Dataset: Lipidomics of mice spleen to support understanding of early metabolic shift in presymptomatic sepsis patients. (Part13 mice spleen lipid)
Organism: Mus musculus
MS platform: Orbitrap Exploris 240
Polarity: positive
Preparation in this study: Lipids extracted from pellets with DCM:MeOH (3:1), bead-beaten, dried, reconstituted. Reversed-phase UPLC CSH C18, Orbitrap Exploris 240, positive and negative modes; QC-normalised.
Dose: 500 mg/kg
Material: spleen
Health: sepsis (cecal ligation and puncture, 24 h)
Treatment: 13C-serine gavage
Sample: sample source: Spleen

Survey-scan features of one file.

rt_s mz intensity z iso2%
794 850.669 9.7e5 1 -
794 803.590 9.5e5 - -
794 818.101 7.9e5 2 -
794 990.239 6.9e5 - -
794 624.237 2.2e6 - -
794 876.304 1.8e6 - -
794 1058.256 1.7e6 - -
794 625.237 1.5e6 - -
794 1060.255 1.5e6 1 -
794 794.209 1.2e6 - -
794 626.235 1.2e6 - -
794 743.548 1.1e6 - -
794 878.303 1.1e6 - -
794 799.837 9.5e5 - -
794 801.589 9.1e5 - -
794 750.558 9.1e5 - -
794 835.257 8.1e5 - -
794 636.556 7.4e5 - -
794 783.452 6.8e5 - -
794 838.115 6.7e5 - -
794 788.706 6.5e5 - -
794 821.852 6.0e5 - -
794 819.724 5.7e5 - -
795 834.259 9.5e5 - -
795 836.255 8.4e5 - -
795 778.574 6.7e5 - -
795 801.470 6.3e5 - -
795 788.832 5.8e5 - -
795 1140.341 5.4e5 - -
795 482.405 5.4e5 - -
795 796.209 5.1e5 - -
795 863.633 4.2e5 - -
796 766.573 1.1e6 1 -
796 618.583 1.0e6 1 -
796 640.563 7.6e5 - -
796 803.474 7.5e5 - -
796 389.397 7.5e5 - -
796 836.115 7.0e5 - -
796 859.630 6.0e5 - -
796 823.478 5.8e5 - -
796 835.868 5.8e5 - -
796 894.660 5.6e5 - -
796 816.100 5.4e5 - -
796 1337.867 5.1e5 1 -
796 764.895 4.6e5 - -
796 371.240 4.4e5 - -
796 992.738 4.0e5 - -
796 1140.594 3.6e5 - -
796 803.092 6.3e5 - -
796 848.747 5.1e5 - -
796 803.214 3.9e5 - -
797 781.593 1.1e6 - -
797 798.591 8.2e5 - -
797 761.448 6.7e5 - -
797 843.494 6.1e5 - -
797 767.898 6.0e5 - -
797 779.242 5.9e5 - -
797 808.845 5.5e5 - -
797 888.652 5.4e5 - -
797 780.685 5.4e5 - -
797 746.889 5.3e5 - -
797 761.560 5.2e5 - -
797 861.505 5.1e5 - -
797 794.461 4.2e5 - -
797 777.827 4.1e5 - -
797 784.953 4.0e5 - -
797 758.115 4.0e5 - -
797 776.078 4.0e5 - -
797 780.908 4.0e5 - -
797 758.005 3.9e5 - -
797 770.447 3.8e5 - -
797 1140.844 3.4e5 - -
798 799.669 1.9e6 1 -
798 773.654 1.8e6 1 -
798 764.572 1.0e6 - -
798 1297.344 7.6e5 1 79
798 825.232 7.0e5 - -
798 792.585 6.8e5 - -
798 811.601 6.7e5 - -
798 783.576 6.6e5 3 -
798 805.096 6.3e5 - -
798 845.121 6.2e5 - -
798 844.997 6.0e5 - -
798 786.579 5.9e5 - -
798 785.915 5.8e5 - -
798 848.870 5.8e5 - -
798 1296.343 5.8e5 - -
798 859.756 5.6e5 - -
798 839.619 5.4e5 - -
798 774.458 5.4e5 - -
798 769.455 5.2e5 - -
798 786.831 5.2e5 - -
798 696.650 5.1e5 - -
798 819.478 5.1e5 - -
798 776.018 5.0e5 - -
798 843.369 4.9e5 - -
798 763.007 4.9e5 - -
798 850.499 4.7e5 - -
798 812.224 4.6e5 - -
798 775.907 4.5e5 - -
798 828.734 4.3e5 - -
798 796.919 4.1e5 - -
798 816.598 3.9e5 - -
798 843.246 3.9e5 - -
798 951.113 3.9e5 - -
798 767.677 3.7e5 - -
798 865.389 3.7e5 - -
798 769.234 3.5e5 - -
798 746.607 2.9e5 - -
798 822.603 9.3e5 2 -
798 823.605 8.9e5 1 -
798 809.093 6.6e5 - -
798 927.689 6.5e5 - -
798 766.236 5.7e5 - -
798 753.221 5.7e5 - -
798 771.124 5.7e5 - -
798 852.499 5.2e5 - -
798 857.880 5.1e5 - -
798 939.098 4.9e5 - -
798 798.475 4.9e5 - -
798 790.699 4.8e5 - -
798 834.115 4.8e5 - -
798 782.243 4.5e5 3 -
798 870.640 4.4e5 - -
798 788.913 4.3e5 - -
798 792.334 4.1e5 - -
798 769.348 4.1e5 3 -
798 801.092 4.0e5 - -
798 852.624 3.8e5 - -
798 743.437 3.7e5 - -
798 837.993 3.6e5 - -
798 868.635 3.6e5 - -
799 1059.256 1.3e6 - -
799 772.583 1.2e6 1 -
799 819.603 9.9e5 2 -
799 777.574 9.1e5 - -
799 846.625 8.3e5 1 60
799 776.617 8.3e5 1 -
799 1115.329 8.0e5 - -
799 787.134 6.7e5 - -
799 766.121 6.7e5 - -
799 826.735 6.7e5 - -
799 779.130 6.4e5 - -
799 754.890 6.2e5 - -
799 1154.855 5.8e5 - -
799 772.678 5.8e5 - -
799 805.036 5.8e5 - -
799 792.027 5.7e5 - -
799 854.253 5.6e5 - -
799 850.624 5.4e5 - -
799 806.852 5.3e5 - -
799 881.647 5.2e5 - -
799 762.898 5.1e5 - -
799 801.808 5.0e5 - -
799 813.974 4.6e5 - -
799 753.112 4.6e5 - -
799 814.101 4.5e5 - -
799 841.615 4.5e5 - -
799 793.695 4.5e5 - -
799 1184.126 4.4e5 - -
799 784.021 4.3e5 - -
799 1223.326 4.3e5 1 -
799 950.705 4.3e5 - -
799 756.340 4.3e5 - -
799 812.473 4.1e5 - -
799 783.798 4.0e5 3 -
799 808.261 3.9e5 3 -
799 839.494 3.9e5 - -
799 1169.366 3.7e5 - -
799 798.258 3.6e5 - -
799 838.617 3.0e5 - -
800 790.467 6.9e5 - -
800 808.478 5.8e5 - -
800 785.466 4.5e5 - -
800 793.803 4.4e5 - -
800 775.791 4.1e5 - -
800 817.978 3.9e5 - -
800 764.677 3.9e5 - -
800 848.510 3.9e5 - -
800 787.246 3.7e5 - -
800 868.762 3.7e5 - -
800 856.128 3.6e5 - -
800 879.521 3.6e5 - -
800 795.257 6.8e5 - -
800 788.577 6.1e5 - -
800 830.485 5.8e5 - -
800 796.699 4.9e5 3 -
800 962.316 4.8e5 - -
800 792.087 4.7e5 - -
800 796.810 4.0e5 - -
800 785.246 3.7e5 3 -
801 644.598 1.3e6 1 -
801 666.580 8.3e5 1 -
801 879.647 5.0e5 - -
801 973.719 4.8e5 - -
801 804.929 4.7e5 - -
801 857.634 4.7e5 - -
801 1183.874 4.5e5 - -
801 1198.636 4.4e5 - -
801 803.150 4.3e5 - -
801 830.362 4.3e5 - -
801 717.685 3.9e5 - -
801 864.641 3.8e5 - -
801 822.982 3.5e5 - -
801 824.384 3.1e5 - -
802 610.540 2.1e6 1 -
802 605.585 1.1e6 1 -
802 806.601 8.9e5 - -
802 626.514 8.5e5 1 -
802 814.599 6.9e5 - -
802 775.573 5.7e5 - -
802 962.516 3.9e5 - -
802 848.654 3.8e5 - -
802 777.462 3.4e5 - -
802 1213.147 3.3e5 - -
802 807.928 3.1e5 - -
802 835.616 7.3e5 - -
802 828.652 6.1e5 1 -
802 964.301 6.1e5 1 -
802 833.609 5.9e5 - -
802 985.732 5.7e5 - -
802 795.031 5.6e5 - -
802 570.547 5.3e5 - -
802 1241.918 4.5e5 - -
802 877.646 4.2e5 - -
802 884.713 4.0e5 - -
802 828.943 3.6e5 - -
802 774.015 3.6e5 - -
802 783.690 3.0e5 - -
802 816.045 2.9e5 - -
802 304.300 2.8e5 - -
802 985.933 2.6e5 - -
803 565.567 1.5e6 1 -
803 638.656 1.4e6 1 -
803 824.277 6.3e5 - -
803 892.298 6.3e5 1 50
803 762.563 4.6e5 - -
803 826.610 4.6e5 - -
803 1256.186 4.1e5 - -
803 997.141 4.0e5 - -
803 938.266 3.9e5 - -
803 819.271 3.7e5 - -
803 1030.177 2.8e5 - -
803 1256.677 2.6e5 - -
803 877.524 2.4e5 - -
804 802.632 9.4e5 1 -
804 1049.155 8.5e5 - -
804 1008.747 5.3e5 - -
804 997.542 4.3e5 - -
804 1027.180 4.3e5 - -
804 1242.171 3.6e5 - -
804 1132.275 3.1e5 1 -
804 1242.420 3.0e5 - -
804 587.549 2.9e5 - -
804 624.640 2.3e5 - -
804 1086.250 1.9e6 1 100
804 758.222 1.8e6 1 57
804 1051.154 1.3e6 1 41
804 1194.314 1.2e6 1 30
804 1065.133 8.1e5 1 89
804 1028.180 5.0e5 - -
804 997.342 4.5e5 - -
804 1031.966 4.4e5 - -
804 1166.281 4.0e5 - -
804 791.586 3.7e5 - -
804 973.925 3.5e5 - -
804 1020.357 3.4e5 - -
804 831.609 3.1e5 - -
804 742.271 3.1e5 - -
804 872.985 2.7e5 - -
804 1227.159 2.7e5 - -
804 1180.296 2.1e5 - -
805 802.572 1.2e6 1 -
805 1050.151 1.1e6 - -
805 1162.285 8.1e5 - -
805 1032.366 5.8e5 - -
805 862.976 4.7e5 - -
805 824.555 4.2e5 - -
805 770.604 4.1e5 - -
805 734.122 3.5e5 - -
805 1008.949 3.5e5 - -
805 864.527 3.3e5 - -
805 1270.939 2.8e5 - -
805 804.591 2.3e6 1 -
805 1194.221 2.0e6 1 -
805 1197.220 1.6e6 - -
805 799.668 1.1e6 - -
805 800.268 5.8e5 1 -
805 1029.179 5.7e5 - -
805 1020.758 5.6e5 - -
805 1043.774 4.8e5 - -
805 1032.167 4.0e5 - -
805 937.126 3.1e5 - -
805 1300.212 2.7e5 - -
805 1311.252 2.5e5 - -
805 1020.157 2.5e5 - -
805 882.653 2.4e5 - -
805 996.942 2.4e5 - -
806 1055.183 6.3e5 - -
806 670.222 5.4e5 1 44
806 1199.221 5.1e5 - -
806 872.816 3.2e5 - -
806 1257.185 2.7e5 - -
806 1225.326 2.7e5 - -
807 649.517 1.5e6 1 -
807 644.561 1.3e6 1 -
807 665.491 8.6e5 1 -
807 627.535 5.2e5 - -
807 1043.574 3.4e5 - -
807 1329.482 3.1e5 - -
807 1314.471 3.0e5 - -
807 672.591 2.6e5 - -
807 1078.800 2.6e5 - -
807 758.854 2.6e5 - -
807 1329.225 2.5e5 - -
807 901.674 2.3e5 3 -
807 866.663 2.2e6 1 24
807 774.637 2.1e6 1 15
807 970.294 4.8e5 - -
807 1134.787 4.1e5 1 -
807 1055.385 3.8e5 - -
807 1078.600 3.8e5 - -
807 1078.399 3.2e5 - -
807 758.998 2.9e5 - -
807 1067.193 2.4e5 - -
808 1079.002 3.0e5 - -
808 891.996 1.9e5 - -
809 670.577 8.1e5 1 -
809 675.534 7.1e5 1 -
809 1102.017 2.5e5 - -
809 616.463 1.9e5 - -
809 892.296 1.9e5 - -
809 1176.290 8.2e5 1 99
809 691.507 4.5e5 1 -
809 580.567 4.2e5 - -
809 921.184 3.4e5 - -
809 783.730 3.2e5 - -
809 1101.817 3.1e5 - -
809 1066.991 2.8e5 - -
809 622.613 2.8e5 - -
809 1125.032 2.6e5 - -
809 767.433 2.6e5 - -
809 930.860 2.3e5 - -
809 1108.773 2.0e5 - -
809 1125.434 2.0e5 - -
809 602.548 2.0e5 - -
810 967.212 2.3e6 1 75
810 1118.222 8.1e5 1 90
810 1165.283 5.5e5 - -
810 1175.283 4.8e5 - -
810 1141.201 4.6e5 1 -
810 1025.261 4.6e5 - -
810 1011.251 4.5e5 - -
810 1084.344 4.5e5 - -
810 1155.181 3.5e5 1 89
810 1087.346 3.4e5 - -
810 718.610 3.3e5 1 -
810 1136.435 3.1e5 - -
810 1010.251 3.0e5 - -
810 1174.285 3.0e5 - -
810 1101.615 2.8e5 - -
810 1090.008 2.7e5 - -
810 702.532 2.5e5 - -
810 1136.846 2.4e5 - -
810 1113.023 2.2e5 - -
810 873.152 2.2e5 - -
810 800.600 2.1e5 - -
811 288.922 4.9e5 - -
811 704.559 4.3e5 1 -
811 1124.833 3.7e5 - -
811 1137.043 3.6e5 - -
811 940.700 3.4e5 - -
811 1113.426 2.9e5 - -
811 1159.657 2.1e5 - -
811 1113.825 2.0e5 - -
811 782.607 2.0e6 1 -
811 850.669 1.7e6 1 17
811 850.272 6.1e5 1 -
811 753.562 4.1e5 - -
811 969.728 3.8e5 - -
811 1148.250 3.8e5 - -
811 1285.276 2.9e5 - -
811 1159.855 2.6e5 - -
811 1136.643 2.3e5 - -
811 1104.193 2.2e5 - -
812 862.287 1.5e6 1 77
812 548.504 1.2e6 1 -
812 998.291 8.1e5 1 107
812 724.535 3.0e5 - -
812 1287.272 2.5e5 - -
812 223.064 2.5e5 - -
813 980.333 1.7e6 1 82
813 817.192 1.5e6 1 66
813 945.199 9.7e5 1 83
813 930.220 7.2e5 1 -
813 929.222 6.5e5 - -
813 569.433 4.1e5 - -
813 951.288 3.8e5 - -
813 662.572 3.1e5 1 -
813 1449.157 2.5e5 - -
